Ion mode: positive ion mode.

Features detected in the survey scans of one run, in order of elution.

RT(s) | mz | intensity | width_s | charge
386 | 314.642 | 6.2e3 | 11 | 2
386 | 644.262 | 5.1e3 | 8 | -
387 | 308.294 | 2.3e4 | 3 | 1
387 | 322.631 | 1.4e4 | 11 | 2
387 | 623.297 | 1.1e4 | 10 | 1
387 | 372.348 | 9.5e3 | 3 | 1
387 | 419.252 | 7.4e3 | 5 | -
387 | 323.138 | 5.0e3 | 3 | 2
387 | 512.316 | 1.5e4 | 3 | 2
387 | 422.301 | 9.0e3 | 4 | 1
387 | 590.329 | 6.8e3 | 6 | -
387 | 529.296 | 4.9e3 | 3 | -
387 | 470.288 | 1.3e4 | 3 | 2
387 | 757.920 | 1.2e4 | 3 | 2
387 | 497.752 | 8.6e3 | 3 | -
387 | 912.493 | 5.8e3 | 3 | -
387 | 489.773 | 4.9e3 | 3 | 2
388 | 917.598 | 1.8e4 | 3 | 1
388 | 282.652 | 1.0e4 | 5 | 2
388 | 528.362 | 9.8e3 | 6 | -
388 | 533.344 | 9.2e3 | 2 | -
388 | 939.566 | 9.0e3 | 3 | 1
388 | 552.319 | 6.0e3 | 4 | 2
388 | 894.487 | 5.5e3 | 3 | -
388 | 738.950 | 5.0e3 | 3 | 2
388 | 184.073 | 2.6e4 | 4 | -
388 | 526.887 | 1.6e4 | 3 | -
388 | 533.844 | 1.1e4 | 3 | -
388 | 737.917 | 7.8e3 | 3 | -
388 | 290.640 | 7.4e3 | 5 | -
388 | 271.650 | 6.7e3 | 4 | -
388 | 716.396 | 6.0e3 | 3 | -
388 | 458.776 | 6.0e3 | 4 | -
388 | 550.318 | 5.8e3 | 3 | 2
388 | 280.959 | 5.4e3 | 3 | -
388 | 524.158 | 3.7e4 | 3 | -
388 | 477.778 | 1.4e4 | 3 | -
388 | 802.001 | 1.1e4 | 3 | 2
388 | 518.776 | 1.0e4 | 4 | -
388 | 373.872 | 6.3e3 | 4 | 3
